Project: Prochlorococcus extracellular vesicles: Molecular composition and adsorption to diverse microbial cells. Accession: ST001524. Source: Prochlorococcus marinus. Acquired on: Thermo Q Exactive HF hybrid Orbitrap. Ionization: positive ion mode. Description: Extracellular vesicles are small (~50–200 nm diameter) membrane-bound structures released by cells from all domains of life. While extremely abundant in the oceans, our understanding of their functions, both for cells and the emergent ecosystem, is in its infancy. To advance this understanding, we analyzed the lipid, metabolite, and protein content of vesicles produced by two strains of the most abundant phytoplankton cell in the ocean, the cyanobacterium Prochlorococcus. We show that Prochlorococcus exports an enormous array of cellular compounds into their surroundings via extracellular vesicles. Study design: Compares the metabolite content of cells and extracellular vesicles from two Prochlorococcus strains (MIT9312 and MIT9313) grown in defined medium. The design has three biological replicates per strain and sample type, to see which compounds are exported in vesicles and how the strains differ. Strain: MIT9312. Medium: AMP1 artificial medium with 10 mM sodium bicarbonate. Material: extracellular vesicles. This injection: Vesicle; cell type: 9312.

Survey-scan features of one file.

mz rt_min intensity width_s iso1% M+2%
674.838 23.82 1.8e6 53 - -
718.802 23.82 1.1e6 41 - -
550.869 23.82 9.3e5 72 - -
823.798 23.82 9.1e5 46 - -
783.778 23.82 5.9e5 56 - -
717.331 23.82 5.7e5 25 - -
632.847 23.83 2.0e7 71 9 -
831.812 23.83 2.5e6 43 17 -
398.885 23.83 2.3e6 71 - -
705.839 23.83 1.9e6 38 13 -
381.904 23.83 1.7e6 73 - -
663.847 23.83 1.6e6 22 - -
779.833 23.83 1.4e6 63 - -
689.775 23.83 8.2e5 17 - -
298.922 23.83 8.1e5 72 - -
863.815 23.83 7.5e5 41 - -
706.340 23.83 6.2e5 10 - -
610.865 23.85 1.9e7 71 - -
358.918 23.85 1.3e7 75 - -
442.901 23.85 1.1e7 74 - -
465.886 23.85 1.4e6 67 - -
466.887 23.85 8.1e5 69 - -
252.928 23.86 2.2e7 76 - -
274.936 23.86 1.6e7 76 - -
209.972 23.86 5.4e6 72 - -
106.972 23.86 4.1e6 54 - -
147.998 23.86 2.7e6 55 - -
873.803 23.86 2.3e6 46 - -
104.009 23.86 1.8e6 53 - -
695.851 23.86 1.8e6 71 - -
528.888 23.86 1.4e6 72 - -
621.856 23.86 6.7e5 21 - -
105.043 23.88 3.0e7 36 - -
612.870 23.89 8.6e5 68 - -
443.904 23.89 7.2e5 72 - -
130.958 23.91 3.7e6 76 - -
425.868 23.92 1.1e6 72 - -
275.939 23.92 6.7e5 75 - -
169.949 23.95 1.2e6 77 - -
874.745 23.95 5.8e5 25 - -
724.816 24.04 9.7e5 23 - -
236.933 24.06 1.7e6 76 - -
845.715 24.06 8.0e5 23 - -
170.950 24.06 7.9e5 77 - -
834.726 24.06 7.1e5 23 - -
892.782 24.07 1.1e6 25 - -
634.852 24.07 1.1e6 67 - -
839.801 24.07 1.0e6 22 - -
821.763 24.07 6.2e5 19 - -
856.708 24.07 5.8e5 27 - -
341.885 24.09 2.1e6 74 - -
735.808 24.09 9.3e5 24 - -
823.736 24.09 6.7e5 21 - -
706.780 24.09 5.9e5 8 - -
872.772 24.10 1.0e6 25 - -
830.781 24.10 9.2e5 25 - -
719.744 24.10 8.2e5 28 - -
841.772 24.10 8.1e5 25 - -
799.781 24.10 6.3e5 27 - -
766.808 24.12 1.5e6 18 - -
693.817 24.12 6.6e5 22 - -
682.826 24.12 6.5e5 25 - -
755.818 24.13 8.3e5 24 - -
251.944 24.15 6.5e5 23 - -
777.800 24.16 1.0e6 24 - -
713.826 24.16 7.3e5 23 - -
808.799 24.18 1.8e6 24 24 -
852.762 24.18 6.2e5 22 - -
317.916 24.18 5.7e5 21 - -
861.781 24.19 1.5e6 25 - -
186.957 24.19 8.3e5 75 - -
169.980 24.21 1.2e7 76 - -
819.790 24.21 1.5e6 26 - -
106.046 24.21 1.3e6 37 - -
797.809 24.21 9.9e5 24 - -
881.791 24.21 7.2e5 25 - -
803.726 24.21 7.1e5 21 - -
851.291 24.21 5.7e5 23 - -
757.789 24.22 6.8e5 6 - -
746.799 24.22 6.4e5 23 - -
788.791 24.24 8.5e5 24 - -
850.791 24.27 1.9e6 26 - -
878.787 24.28 9.4e5 20 - -
858.776 24.28 8.1e5 20 - -
754.785 24.30 2.6e6 20 - -
692.785 24.30 2.5e6 24 - -
780.713 24.30 2.2e6 27 - -
794.804 24.30 2.2e6 26 - -
736.750 24.30 1.9e6 23 - -
838.767 24.30 1.9e6 22 - -
714.737 24.30 1.6e6 25 - -
758.732 24.30 1.4e6 25 - -
820.733 24.30 1.3e6 19 - -
842.714 24.30 1.2e6 25 - -
542.806 24.30 5.8e5 17 - -
462.820 24.31 8.2e6 21 6 7
502.813 24.31 7.4e6 21 6 8
568.784 24.31 7.3e6 23 - -
648.821 24.31 5.7e6 21 10 11
732.804 24.31 4.7e6 23 16 10
436.841 24.31 4.3e6 21 - -
670.803 24.31 4.2e6 20 - -
674.749 24.31 4.2e6 23 9 -
710.822 24.31 4.2e6 23 10 12
586.821 24.31 3.9e6 20 - -
816.786 24.31 3.5e6 24 19 -
608.777 24.31 3.5e6 25 7 15
608.803 24.31 2.8e6 20 - -
630.785 24.31 2.6e6 22 - -
546.803 24.31 2.5e6 23 - -
652.767 24.31 2.3e6 26 - -
714.770 24.31 1.8e6 23 - -
776.768 24.31 1.2e6 23 - -
798.750 24.31 1.2e6 22 - -
374.867 24.31 7.7e5 7 - -
774.793 24.31 7.6e5 17 - -
869.768 24.31 6.2e5 11 - -
790.763 24.31 5.8e5 27 - -
356.856 24.33 1.6e7 13 4 7
396.848 24.33 1.4e7 21 4 6
542.857 24.33 1.1e7 13 7 8
564.839 24.33 6.4e6 20 8 10
418.856 24.33 6.2e6 10 5 -
480.857 24.33 5.6e6 19 6 8
626.839 24.33 5.0e6 21 - -
502.838 24.33 4.9e6 21 - -
330.876 24.33 4.8e6 13 - -
440.838 24.33 4.7e6 21 5 -
458.875 24.33 3.2e6 10 - -
524.821 24.33 3.2e6 20 - -
584.758 24.33 3.1e6 6 - -
832.760 24.33 2.1e6 6 - -
690.722 24.33 1.9e6 5 - -
624.750 24.33 1.8e6 5 - -
796.687 24.33 1.3e6 5 - -
668.741 24.33 1.3e6 6 - -
370.869 24.33 1.2e6 7 - -
708.758 24.33 1.2e6 6 - -
562.778 24.33 1.1e6 6 - -
730.747 24.33 9.0e5 6 - -
752.724 24.33 8.6e5 5 - -
730.710 24.33 8.6e5 5 - -
858.688 24.33 7.0e5 5 - -
774.705 24.33 7.0e5 5 - -
814.723 24.33 6.6e5 6 - -
504.837 24.33 6.3e5 8 - -
628.839 24.33 6.3e5 7 - -
836.706 24.33 6.2e5 5 - -
250.892 24.34 3.5e7 10 2 7
290.884 24.34 3.2e7 9 2 6
334.874 24.34 1.3e7 9 4 7
312.892 24.34 9.2e6 11 4 7
224.912 24.34 8.0e6 10 - -
396.874 24.34 7.8e6 10 7 -
268.902 24.34 7.3e6 9 - -
518.787 24.34 3.3e6 6 - -
664.795 24.34 3.2e6 6 - -
374.892 24.34 2.8e6 10 - -
748.777 24.34 2.8e6 5 - -
726.796 24.34 2.2e6 6 - -
686.778 24.34 2.0e6 5 - -
602.795 24.34 1.9e6 6 - -
103.087 24.34 1.9e6 3 - -
85.077 24.34 1.8e6 3 - -
540.795 24.34 1.6e6 6 - -
770.759 24.34 1.2e6 7 - -
646.759 24.34 1.2e6 5 - -
624.777 24.34 1.2e6 6 - -
810.777 24.34 1.1e6 7 - -
854.740 24.34 9.3e5 8 - -
318.879 24.34 7.1e5 5 - -
226.910 24.34 6.4e5 8 - -
812.661 24.34 6.4e5 5 - -
520.811 24.34 6.0e5 6 - -
144.927 24.36 1.2e8 13 1 7
184.920 24.36 2.5e7 12 2 8
372.830 24.36 8.2e6 8 4 15
412.822 24.36 6.9e6 6 - -
558.831 24.36 6.2e6 8 9 14
478.794 24.36 4.4e6 6 - -
580.813 24.36 3.7e6 6 - -
228.910 24.36 3.5e6 13 - -
496.831 24.36 2.8e6 8 - -
642.814 24.36 2.7e6 6 - -
434.830 24.36 2.6e6 8 - -
518.812 24.36 2.5e6 6 - -
456.813 24.36 2.4e6 7 - -
346.850 24.36 2.4e6 7 - -
452.815 24.36 1.8e6 7 - -
600.732 24.36 1.7e6 6 - -
680.769 24.36 1.6e6 8 - -
534.761 24.36 1.6e6 7 - -
706.697 24.36 1.1e6 5 - -
414.846 24.36 1.1e6 9 - -
702.751 24.36 1.1e6 6 - -
185.954 24.36 1.0e6 12 - -
414.821 24.36 1.0e6 6 - -
618.768 24.36 9.9e5 8 - -
374.854 24.36 9.0e5 12 - -
352.845 24.36 8.8e5 8 - -
640.724 24.36 8.4e5 5 - -
684.715 24.36 8.2e5 5 - -
786.733 24.36 8.1e5 6 - -
724.731 24.36 7.1e5 6 - -
582.812 24.36 7.1e5 6 - -
578.751 24.36 7.1e5 6 - -
480.819 24.36 7.0e5 7 - -
662.733 24.36 7.0e5 6 - -
640.751 24.36 6.8e5 5 - -
496.767 24.36 5.9e5 6 - -
266.866 24.37 1.9e7 10 2 13
306.858 24.37 1.5e7 9 3 14
350.848 24.37 6.0e6 9 - -
412.848 24.37 4.0e6 9 - -
388.804 24.37 3.2e6 9 - -
574.805 24.37 3.2e6 9 - -
428.796 24.37 3.1e6 8 - -
494.768 24.37 2.5e6 7 - -
474.849 24.37 2.1e6 9 - -
596.787 24.37 2.0e6 8 - -
284.876 24.37 1.9e6 10 - -
512.805 24.37 1.4e6 9 - -
764.752 24.37 1.4e6 6 - -
658.788 24.37 1.3e6 6 - -
534.786 24.37 1.2e6 7 - -
742.770 24.37 1.1e6 6 - -
472.788 24.37 1.1e6 7 - -
556.769 24.37 6.8e5 7 - -
576.804 24.37 6.7e5 10 - -
550.735 24.37 6.6e5 8 - -
468.790 24.37 6.5e5 7 - -
330.864 24.37 6.5e5 9 - -
430.794 24.37 6.3e5 7 - -
328.866 24.39 4.5e6 10 - -
240.886 24.39 1.9e6 10 - -
428.822 24.39 1.8e6 9 - -
308.882 24.39 1.8e6 14 - -
244.884 24.39 1.6e6 12 - -
282.871 24.39 1.5e6 14 - -
390.866 24.39 1.3e6 10 - -
590.779 24.39 1.2e6 9 - -
510.742 24.39 1.1e6 7 - -
490.823 24.39 1.0e6 9 - -
450.805 24.39 1.0e6 9 - -
80.954 24.39 9.3e5 16 - -
616.706 24.39 8.6e5 6 - -
696.744 24.39 8.0e5 8 - -
390.802 24.39 7.8e5 7 - -
430.820 24.39 7.7e5 10 - -
122.946 24.39 7.4e5 17 - -
758.744 24.39 5.7e5 7 - -
200.894 24.40 1.1e7 12 - -
322.832 24.40 5.0e6 9 - -
366.822 24.40 2.2e6 9 - -
202.892 24.40 1.8e6 11 - -
344.840 24.40 1.8e6 10 - -
306.884 24.40 1.4e6 11 - -
444.770 24.40 1.1e6 9 - -
612.761 24.40 9.1e5 8 - -
160.901 24.42 4.9e7 12 1 15
282.839 24.42 7.0e6 10 3 22
94.930 24.42 6.0e6 15 - -
404.778 24.42 1.2e6 8 - -
96.928 24.42 1.1e6 13 - -
324.831 24.42 8.8e5 9 - -
444.796 24.42 6.7e5 9 - -
406.841 24.42 6.4e5 9 - -
176.875 24.43 7.9e6 11 - -
242.878 24.43 2.4e6 16 - -
202.918 24.43 2.3e6 16 14 23
216.868 24.43 2.3e6 11 - -
178.873 24.43 1.6e6 11 - -
242.910 24.43 1.6e6 16 13 -
298.813 24.43 1.3e6 10 - -
338.806 24.43 1.1e6 9 - -
390.828 24.43 8.6e5 13 - -
260.858 24.43 8.0e5 10 - -
382.796 24.43 6.8e5 9 - -
258.852 24.45 2.0e6 14 - -
324.856 24.45 1.4e6 13 13 -
298.845 24.45 9.9e5 13 - -
340.830 24.45 5.8e5 12 - -
220.896 24.46 2.6e6 16 - -
236.870 24.46 1.2e6 14 - -
258.884 24.46 9.2e5 13 - -
274.826 24.46 8.3e5 12 - -
196.878 24.48 2.4e6 15 - -
202.886 24.48 1.2e6 16 - -
218.860 24.49 1.1e6 14 - -
218.891 24.49 8.7e5 15 - -
136.946 24.49 7.1e5 18 - -
174.896 24.51 7.9e5 16 - -
180.904 24.52 4.8e6 18 - -
158.922 24.54 2.2e6 19 - -
161.999 24.55 7.4e5 26 - -
120.972 24.58 1.0e6 27 - -
